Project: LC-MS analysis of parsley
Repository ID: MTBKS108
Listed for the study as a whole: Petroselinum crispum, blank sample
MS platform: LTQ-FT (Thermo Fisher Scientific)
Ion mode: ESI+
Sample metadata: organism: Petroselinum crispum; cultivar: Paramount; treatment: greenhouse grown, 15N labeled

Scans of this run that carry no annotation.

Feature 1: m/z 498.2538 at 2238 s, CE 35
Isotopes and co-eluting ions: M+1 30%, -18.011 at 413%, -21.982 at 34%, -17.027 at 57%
idx|mass/charge|RA
1|480.267|1000
2|481.215|582
3|454.288|481
4|366.194|337
5|317.011|303
6|291.810|289
7|366.819|267
8|305.919|241
9|437.119|225
10|410.234|224
11|462.451|221
12|252.917|220
13|407.822|219
14|438.248|193
15|324.314|185
16|319.264|179
17|433.970|167
18|489.953|151

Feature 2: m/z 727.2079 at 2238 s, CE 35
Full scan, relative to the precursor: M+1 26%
idx|mass/charge|RA
1|271.067|1000
2|565.044|860
3|433.152|621
4|709.238|211
5|577.079|117
6|385.278|117
7|595.438|67
8|708.496|63
9|415.144|61
10|594.823|48
11|337.143|47
12|475.045|47
13|456.992|44

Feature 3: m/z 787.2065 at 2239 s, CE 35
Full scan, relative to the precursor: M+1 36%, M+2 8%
idx|mass/charge|RA
1|287.061|1000

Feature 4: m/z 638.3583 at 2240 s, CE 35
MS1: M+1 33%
idx|mass/charge|RA
1|459.211|1000

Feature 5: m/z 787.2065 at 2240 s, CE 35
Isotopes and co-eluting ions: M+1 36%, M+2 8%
idx|mass/charge|RA
1|287.051|1000
2|288.099|492

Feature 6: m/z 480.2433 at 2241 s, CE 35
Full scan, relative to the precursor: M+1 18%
idx|mass/charge|RA
1|463.132|1000
2|349.218|747
3|407.173|379
4|319.178|338
5|403.055|322
6|361.117|251
7|317.206|129
8|445.227|122
9|433.025|90
10|409.267|78
11|149.080|74
12|472.162|69
13|291.182|62
14|393.187|57
15|463.891|56
16|311.256|53
17|350.202|52
18|155.027|52

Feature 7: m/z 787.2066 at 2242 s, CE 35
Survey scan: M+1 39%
idx|mass/charge|RA
1|287.072|1000
2|288.056|479

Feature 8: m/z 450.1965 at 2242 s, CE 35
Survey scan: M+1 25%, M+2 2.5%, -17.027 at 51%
idx|mass/charge|RA
1|432.146|1000
2|167.029|622
3|397.258|611
4|415.059|558
5|318.161|466
6|373.176|403
7|288.195|303
8|433.064|276
9|270.313|193
10|418.653|160
11|441.351|151
12|257.120|147
13|287.229|126
14|414.258|126
15|317.266|108
16|183.016|108
17|408.963|98
18|226.934|90

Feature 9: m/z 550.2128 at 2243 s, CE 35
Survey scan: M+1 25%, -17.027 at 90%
idx|mass/charge|RA
1|377.070|1000
2|371.239|869
3|420.106|642
4|532.526|596
5|469.244|315
6|496.943|284
7|531.421|205
8|418.964|159
9|387.066|145
10|262.980|94
11|479.256|85
12|395.070|84
13|394.194|83
14|515.310|82
15|514.295|81
16|491.210|71
17|388.135|64
18|321.140|61

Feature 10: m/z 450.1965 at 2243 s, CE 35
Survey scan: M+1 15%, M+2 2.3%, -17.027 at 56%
idx|mass/charge|RA
1|167.011|1000
2|318.117|792
3|415.213|737
4|433.124|687
5|288.080|670
6|432.213|538
7|397.356|412
8|396.451|309
9|373.055|302
10|139.076|298
11|384.142|245
12|149.110|223
13|441.304|199
14|238.882|189
15|333.286|179
16|422.076|171
17|371.297|170
18|270.934|167

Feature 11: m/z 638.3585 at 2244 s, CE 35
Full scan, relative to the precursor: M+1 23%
idx|mass/charge|RA
1|460.361|1000
2|459.366|466
3|621.270|45

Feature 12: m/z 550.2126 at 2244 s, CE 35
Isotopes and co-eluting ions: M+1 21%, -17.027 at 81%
idx|mass/charge|RA
1|371.250|1000
2|377.037|792
3|420.145|570
4|419.180|377
5|532.552|327
6|531.070|243
7|394.787|222
8|496.982|218
9|469.216|160
10|302.242|134
11|491.393|120
12|321.107|73
13|514.941|71
14|505.312|61
15|341.315|57
16|479.120|56
17|283.193|50
18|297.186|49

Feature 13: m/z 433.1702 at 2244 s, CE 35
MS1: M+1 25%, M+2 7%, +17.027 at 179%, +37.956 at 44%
idx|mass/charge|RA
1|415.029|1000
2|349.190|411
3|405.021|234
4|270.845|207
5|371.290|205
6|397.214|198
7|372.872|181
8|387.206|172
9|313.188|154
10|289.207|139
11|172.912|130
12|253.248|122
13|376.926|119
14|391.027|109
15|136.977|83
16|350.011|78
17|205.161|78
18|359.396|76

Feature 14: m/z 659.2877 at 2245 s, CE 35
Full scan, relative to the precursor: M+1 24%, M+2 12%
idx|mass/charge|RA
1|641.325|1000
2|497.355|332
3|615.290|59
4|640.603|54
5|597.059|44

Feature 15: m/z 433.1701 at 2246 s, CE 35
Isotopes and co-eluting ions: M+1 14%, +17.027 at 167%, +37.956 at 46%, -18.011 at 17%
idx|mass/charge|RA
1|415.204|1000
2|349.222|490
3|387.230|479
4|405.007|354
5|389.149|272
6|414.502|259
7|253.227|222
8|297.124|195
9|329.318|149
10|370.313|136
11|295.166|134
12|270.988|130
13|156.801|107
14|373.152|102
15|391.308|98
16|344.803|87
17|291.233|86
18|296.274|84

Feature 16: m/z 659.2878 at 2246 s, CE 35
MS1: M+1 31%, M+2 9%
idx|mass/charge|RA
1|641.223|1000
2|497.370|351

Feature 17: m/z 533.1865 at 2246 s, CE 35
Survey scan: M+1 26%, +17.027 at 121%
idx|mass/charge|RA
1|515.183|1000
2|285.065|596
3|357.195|260
4|335.247|255
5|325.220|213
6|353.276|176
7|371.247|152
8|501.095|152
9|379.372|124
10|497.304|105
11|475.446|83
12|473.059|81
13|375.396|78
14|503.266|77
15|489.349|66
16|490.431|64
17|310.952|60
18|411.186|59

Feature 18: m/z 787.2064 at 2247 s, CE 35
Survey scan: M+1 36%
idx|mass/charge|RA
1|287.092|1000
2|288.019|792
3|289.086|468

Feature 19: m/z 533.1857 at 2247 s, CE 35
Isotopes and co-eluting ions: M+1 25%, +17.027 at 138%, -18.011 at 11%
idx|mass/charge|RA
1|515.295|1000
2|285.214|912
3|371.236|246
4|335.074|181
5|325.162|173
6|353.092|152
7|357.235|139
8|501.167|135
9|496.946|107
10|401.213|105
11|473.087|104
12|488.291|82
13|517.818|82
14|190.957|81
15|471.186|81
16|265.184|80
17|475.202|76
18|275.026|74

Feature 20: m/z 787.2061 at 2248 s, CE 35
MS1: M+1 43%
idx|mass/charge|RA
1|287.050|1000
2|288.096|664
3|289.159|440

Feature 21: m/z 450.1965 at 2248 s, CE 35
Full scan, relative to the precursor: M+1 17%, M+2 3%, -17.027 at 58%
idx|mass/charge|RA
1|434.320|1000
2|226.790|247
3|416.264|203
4|248.998|191
5|393.300|177
6|167.091|141
7|290.157|128
8|438.409|121
9|169.038|119
10|406.067|114
11|385.395|111
12|317.776|85
13|321.093|82
14|407.086|82
15|408.193|73
16|196.126|72
17|265.138|72
18|433.259|60

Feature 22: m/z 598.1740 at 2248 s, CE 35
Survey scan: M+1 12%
idx|mass/charge|RA
1|580.120|1000
2|562.096|208
3|460.151|201
4|532.108|91
5|478.156|76
6|459.160|65
7|514.236|65
8|544.155|63
9|458.121|61
10|578.119|46

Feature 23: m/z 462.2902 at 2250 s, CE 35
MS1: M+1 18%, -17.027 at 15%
idx|mass/charge|RA
1|445.191|1000

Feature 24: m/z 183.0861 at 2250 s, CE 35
idx|mass/charge|RA
1|164.984|1000
2|146.956|573
3|129.002|83
4|136.959|74
5|122.985|52
6|155.014|42

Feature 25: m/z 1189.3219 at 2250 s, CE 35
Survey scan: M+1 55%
idx|mass/charge|RA
1|1170.632|1000
2|876.083|811
3|594.308|551
4|588.895|427

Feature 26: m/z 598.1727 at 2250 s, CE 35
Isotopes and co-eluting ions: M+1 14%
idx|mass/charge|RA
1|580.066|1000
2|562.329|193
3|460.217|184
4|532.171|110
5|459.402|93
6|514.188|92
7|478.159|83
8|458.143|72
9|544.074|70
10|578.134|44
11|561.707|40

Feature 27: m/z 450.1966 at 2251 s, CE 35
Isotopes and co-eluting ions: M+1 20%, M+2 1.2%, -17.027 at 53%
idx|mass/charge|RA
1|433.101|1000
2|289.224|438
3|398.310|248
4|415.347|162
5|442.265|138
6|137.072|126
7|433.976|106
8|397.149|102
9|373.958|91
10|271.199|85
11|385.270|70
12|361.002|68
13|407.332|63
14|353.083|60
15|167.978|59
16|436.127|55
17|169.096|53
18|369.702|53

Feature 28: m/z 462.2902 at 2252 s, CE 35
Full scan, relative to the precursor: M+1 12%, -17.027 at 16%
idx|mass/charge|RA
1|445.278|1000

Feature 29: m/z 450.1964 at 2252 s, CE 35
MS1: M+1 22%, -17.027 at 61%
idx|mass/charge|RA
1|433.176|1000
2|416.126|222
3|289.212|214
4|407.218|122
5|168.206|89
6|415.370|87
7|167.041|85
8|398.114|78
9|361.044|60
10|309.358|48
11|301.377|48
12|403.148|47
13|424.190|45
14|385.166|41

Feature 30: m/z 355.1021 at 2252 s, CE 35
idx|mass/charge|RA
1|337.227|1000
2|193.040|163
3|163.090|150
4|326.399|115

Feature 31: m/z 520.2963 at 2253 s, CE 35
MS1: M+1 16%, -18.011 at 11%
idx|mass/charge|RA
1|341.157|1000

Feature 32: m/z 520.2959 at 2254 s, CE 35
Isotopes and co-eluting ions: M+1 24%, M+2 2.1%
idx|mass/charge|RA
1|341.114|1000

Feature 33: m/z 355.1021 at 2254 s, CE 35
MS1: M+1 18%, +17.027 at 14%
idx|mass/charge|RA
1|337.219|1000
2|192.997|213
3|162.974|188
4|326.262|150
5|201.016|55
6|235.079|44
7|313.196|43
8|291.177|40

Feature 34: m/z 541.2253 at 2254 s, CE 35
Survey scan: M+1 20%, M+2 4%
idx|mass/charge|RA
1|523.201|1000
2|499.185|606
3|351.097|572
4|379.173|500
5|481.263|418
6|463.129|209
7|511.208|161
8|421.232|143
9|479.289|134
10|423.202|126
11|493.162|124
12|427.265|123
13|451.207|108
14|532.139|102
15|349.181|95
16|505.166|89
17|333.345|71
18|453.370|64

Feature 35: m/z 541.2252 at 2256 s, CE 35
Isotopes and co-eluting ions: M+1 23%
idx|mass/charge|RA
1|523.244|1000
2|379.285|933
3|499.258|676
4|481.295|295
5|351.114|247
6|421.212|184
7|427.117|164
8|451.200|143
9|505.100|139
10|493.303|135
11|511.137|116
12|463.243|99
13|497.526|82
14|453.410|79
15|496.397|73
16|405.300|72
17|409.094|63
18|423.269|61

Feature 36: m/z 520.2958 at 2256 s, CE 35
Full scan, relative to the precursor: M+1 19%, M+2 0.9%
idx|mass/charge|RA
1|342.177|1000
2|341.282|729

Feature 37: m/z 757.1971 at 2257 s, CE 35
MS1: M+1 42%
idx|mass/charge|RA
1|287.043|1000

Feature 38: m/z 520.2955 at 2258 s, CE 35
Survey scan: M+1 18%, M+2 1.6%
idx|mass/charge|RA
1|342.229|1000
2|341.171|609

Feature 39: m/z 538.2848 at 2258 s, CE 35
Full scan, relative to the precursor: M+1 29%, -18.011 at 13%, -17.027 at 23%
idx|mass/charge|RA
1|520.307|1000
2|495.274|818
3|377.177|677
4|423.284|318
5|479.282|318
6|494.174|232
7|376.256|210
8|419.125|207
9|528.983|194
10|375.300|193
11|472.921|177
12|190.804|161
13|339.245|156
14|502.964|152
15|362.233|151
16|521.177|147
17|322.216|146
18|532.203|135

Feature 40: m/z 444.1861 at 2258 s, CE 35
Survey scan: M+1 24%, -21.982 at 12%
idx|mass/charge|RA
1|247.118|1000
2|282.178|175
3|426.262|169
4|281.227|99
5|427.098|86
6|264.852|79
7|408.904|70
8|280.184|61
9|390.069|57
10|333.788|55
11|221.214|48

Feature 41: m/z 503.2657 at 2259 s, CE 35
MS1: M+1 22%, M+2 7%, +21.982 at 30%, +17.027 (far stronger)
idx|mass/charge|RA
1|485.232|1000
2|494.409|159
3|467.381|126
4|371.244|118
5|321.273|104
6|459.198|91
7|355.351|89
8|323.132|81
9|353.226|78
10|341.231|61
11|473.430|59
12|403.338|58
13|217.219|52
14|486.379|51
15|209.249|50
16|414.171|45
17|215.061|44
18|417.264|43

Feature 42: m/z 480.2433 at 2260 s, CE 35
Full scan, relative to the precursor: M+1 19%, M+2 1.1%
idx|mass/charge|RA
1|317.144|1000
2|318.196|951
3|398.985|779
4|294.803|602
5|462.309|595
6|282.930|387
7|444.123|369
8|402.980|284
9|422.169|272
10|265.104|198
11|349.205|195
12|150.829|129
13|445.189|125
14|463.170|122
15|356.711|122
16|258.251|115
17|369.221|115
18|321.340|113

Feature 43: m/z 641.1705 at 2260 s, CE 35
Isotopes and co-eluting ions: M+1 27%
idx|mass/charge|RA
1|479.061|1000
2|317.077|281

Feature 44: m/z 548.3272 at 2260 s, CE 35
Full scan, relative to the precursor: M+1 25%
idx|mass/charge|RA
1|341.126|1000

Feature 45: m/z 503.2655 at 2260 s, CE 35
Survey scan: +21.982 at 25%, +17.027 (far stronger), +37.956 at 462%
idx|mass/charge|RA
1|485.184|1000
2|467.323|265
3|341.279|242
4|371.137|237
5|322.775|140
6|335.282|131
7|457.299|101
8|473.349|84
9|355.118|64
10|353.121|61
11|394.963|49
12|415.250|47

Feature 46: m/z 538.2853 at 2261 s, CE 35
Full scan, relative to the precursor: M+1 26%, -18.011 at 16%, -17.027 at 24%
idx|mass/charge|RA
1|520.121|1000
2|377.430|718
3|473.496|545
4|529.637|483
5|494.584|387
6|520.989|342
7|376.265|289
8|479.326|244
9|289.279|232
10|423.308|166
11|383.431|143
12|362.223|135
13|236.164|130
14|341.137|127
15|485.271|126
16|375.247|123
17|156.965|110
18|290.312|110

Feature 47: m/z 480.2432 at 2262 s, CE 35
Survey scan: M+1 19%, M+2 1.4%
idx|mass/charge|RA
1|318.231|1000
2|462.156|407
3|295.005|298
4|317.330|282
5|444.300|184
6|369.138|159
7|399.104|157
8|463.326|116
9|312.042|90
10|445.226|87
11|422.209|83
12|283.195|81
13|426.972|77
14|349.206|73
15|350.951|63
16|145.977|57
17|453.287|49
18|449.993|45

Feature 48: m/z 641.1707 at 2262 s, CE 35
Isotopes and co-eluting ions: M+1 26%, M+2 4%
idx|mass/charge|RA
1|479.057|1000
2|317.075|315

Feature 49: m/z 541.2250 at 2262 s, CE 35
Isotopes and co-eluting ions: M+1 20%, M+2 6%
idx|mass/charge|RA
1|379.215|1000
2|380.305|277
3|335.119|126
4|524.245|88
5|411.148|71
6|523.107|47
7|334.134|46

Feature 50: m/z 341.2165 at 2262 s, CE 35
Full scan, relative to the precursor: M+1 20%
idx|mass/charge|RA
1|146.958|1000
2|133.028|461
3|102.910|455
4|177.029|363
5|253.076|246
6|297.196|192
7|221.040|151
8|322.938|140
9|191.026|92
10|235.022|91
11|265.003|73

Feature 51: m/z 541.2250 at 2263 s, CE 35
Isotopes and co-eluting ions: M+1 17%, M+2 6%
idx|mass/charge|RA
1|379.157|1000
2|380.184|116
3|335.264|114
4|523.296|92
5|421.318|62
6|509.372|58
7|334.039|45

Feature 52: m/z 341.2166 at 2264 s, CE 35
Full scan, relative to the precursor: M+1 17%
idx|mass/charge|RA
1|147.045|1000
2|133.012|502
3|103.000|478
4|177.083|403
5|253.157|292
6|297.183|201
7|220.950|176
8|190.968|97
9|323.145|95
10|234.884|78
11|265.263|60

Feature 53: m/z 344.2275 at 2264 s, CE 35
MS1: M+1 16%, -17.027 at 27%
idx|mass/charge|RA
1|327.146|1000
2|165.059|63
3|146.995|42

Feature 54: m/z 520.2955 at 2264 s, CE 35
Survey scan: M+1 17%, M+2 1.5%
idx|mass/charge|RA
1|343.158|1000
2|342.181|542
3|341.172|506

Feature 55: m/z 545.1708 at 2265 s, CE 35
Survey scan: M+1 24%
idx|mass/charge|RA
1|527.150|1000
2|336.262|411
3|509.117|305
4|526.333|291
5|335.157|171
6|379.245|159
7|397.203|127
8|369.153|59
9|249.051|49

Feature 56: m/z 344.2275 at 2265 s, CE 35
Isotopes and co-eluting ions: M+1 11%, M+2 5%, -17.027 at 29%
idx|mass/charge|RA
1|327.159|1000
2|165.021|48

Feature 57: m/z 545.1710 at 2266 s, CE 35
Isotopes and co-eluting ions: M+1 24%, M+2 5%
idx|mass/charge|RA
1|527.083|1000
2|509.086|396
3|336.180|386
4|526.445|238
5|335.282|197
6|397.176|158
7|379.282|112
8|415.226|89
9|501.170|87
10|337.073|77
11|413.109|75
12|369.116|58
13|423.237|55
14|469.847|47
15|443.126|47

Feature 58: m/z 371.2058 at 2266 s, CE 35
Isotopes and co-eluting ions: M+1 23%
idx|mass/charge|RA
1|353.216|1000
2|209.107|907
3|191.132|476
4|132.989|369
5|246.905|242
6|335.269|229
7|343.147|176
8|327.402|155
9|125.063|153
10|325.118|147
11|283.243|146
12|356.227|127
13|301.098|108
14|313.179|96
15|163.139|87
16|354.336|85
17|265.003|81
18|257.049|77

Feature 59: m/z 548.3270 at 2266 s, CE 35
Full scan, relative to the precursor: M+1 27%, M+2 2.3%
idx|mass/charge|RA
1|341.119|1000
2|342.146|186

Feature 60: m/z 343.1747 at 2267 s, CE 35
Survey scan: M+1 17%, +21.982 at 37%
idx|mass/charge|RA
1|163.117|1000
2|325.145|842
3|181.142|832
4|223.065|180
5|297.234|146
6|229.005|139
7|307.178|136
8|147.091|134
9|134.942|87
10|234.941|65
11|311.012|58
12|251.084|56
13|205.227|56
14|321.232|55
15|289.066|52
16|241.113|48
17|333.777|45
18|152.951|41

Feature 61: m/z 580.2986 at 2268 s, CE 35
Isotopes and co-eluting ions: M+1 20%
idx|mass/charge|RA
1|365.064|1000
2|527.003|478
3|526.316|76

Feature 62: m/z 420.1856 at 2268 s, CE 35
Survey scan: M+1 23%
idx|mass/charge|RA
1|403.256|1000
2|357.874|301
3|294.740|271
4|355.865|261
5|225.248|246
6|393.304|200
7|306.850|134
8|221.977|123
9|363.065|112
10|343.309|106
11|259.010|106
12|296.070|101
13|347.146|101
14|336.351|100
15|349.012|100
16|290.991|95
17|149.066|95
18|272.970|90

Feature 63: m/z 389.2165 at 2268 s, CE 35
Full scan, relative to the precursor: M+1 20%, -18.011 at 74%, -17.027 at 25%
idx|mass/charge|RA
1|372.248|1000
2|371.152|478
3|345.177|280
4|226.860|158
5|361.125|140
6|331.154|77
7|359.262|61
8|241.247|61
9|212.940|60
10|265.091|54
11|380.653|49
12|303.178|45
13|209.071|43
14|178.198|43
15|311.198|41

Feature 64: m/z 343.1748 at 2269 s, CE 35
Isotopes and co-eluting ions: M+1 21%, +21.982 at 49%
idx|mass/charge|RA
1|163.097|1000
2|181.069|670
3|325.306|249
4|324.654|181
5|307.137|158
6|223.113|101
7|145.058|78
8|314.373|58
9|193.075|57
10|165.163|57
11|296.871|51
12|315.268|49
13|289.118|48
14|247.035|42

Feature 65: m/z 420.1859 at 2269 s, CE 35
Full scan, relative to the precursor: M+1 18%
idx|mass/charge|RA
1|403.042|1000
2|295.243|828
3|258.872|767
4|270.763|495
5|223.129|475
6|288.111|473
7|401.892|336
8|240.741|156
9|375.233|155
10|175.105|143
11|388.321|143
12|361.211|142
13|351.293|131
14|158.990|128
15|373.855|114
16|233.204|114
17|405.375|107
18|320.287|103

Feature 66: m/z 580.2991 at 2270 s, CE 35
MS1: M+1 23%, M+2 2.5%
idx|mass/charge|RA
1|365.042|1000
2|527.033|424
3|526.399|111
4|235.002|40

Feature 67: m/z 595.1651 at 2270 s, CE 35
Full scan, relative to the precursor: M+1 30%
idx|mass/charge|RA
1|577.146|1000
2|457.220|347
3|559.114|262
4|529.097|156
5|475.106|125
6|511.078|93
7|271.140|89
8|541.225|82
9|433.126|53
10|499.199|52
11|523.270|51

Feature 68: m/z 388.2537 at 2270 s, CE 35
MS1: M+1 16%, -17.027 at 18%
idx|mass/charge|RA
1|371.200|1000

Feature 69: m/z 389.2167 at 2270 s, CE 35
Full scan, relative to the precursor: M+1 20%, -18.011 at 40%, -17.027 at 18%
idx|mass/charge|RA
1|372.194|1000
2|371.084|247
3|345.174|80
4|227.031|74

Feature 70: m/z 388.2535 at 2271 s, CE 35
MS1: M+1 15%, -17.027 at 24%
idx|mass/charge|RA
1|371.257|1000

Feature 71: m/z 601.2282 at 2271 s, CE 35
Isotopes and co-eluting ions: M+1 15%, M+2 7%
idx|mass/charge|RA
1|583.281|1000
2|439.273|154
3|565.290|124

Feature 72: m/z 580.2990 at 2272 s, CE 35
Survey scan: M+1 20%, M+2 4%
idx|mass/charge|RA
1|366.106|1000
2|527.980|625
3|365.064|439
4|527.038|129
5|234.851|46

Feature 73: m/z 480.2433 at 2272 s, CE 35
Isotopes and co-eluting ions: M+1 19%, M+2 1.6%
idx|mass/charge|RA
1|463.113|1000
2|280.058|517
3|319.028|392
4|377.243|201
5|445.291|183
6|415.269|148
7|295.031|140
8|301.248|117
9|311.261|114
10|258.716|112
11|296.154|107
12|280.780|91
13|376.195|79
14|347.149|74
15|441.089|70
16|349.131|70
17|346.331|68
18|435.156|59

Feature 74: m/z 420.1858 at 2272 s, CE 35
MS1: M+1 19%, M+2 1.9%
idx|mass/charge|RA
1|403.258|1000
2|294.898|948
3|289.132|917
4|295.963|741
5|258.869|634
6|224.039|358
7|270.896|304
8|404.003|292
9|271.805|288
10|222.991|259
11|175.117|254
12|385.399|180
13|159.126|168
14|241.124|156
15|377.213|119
16|375.281|111
17|241.931|108
18|132.978|103
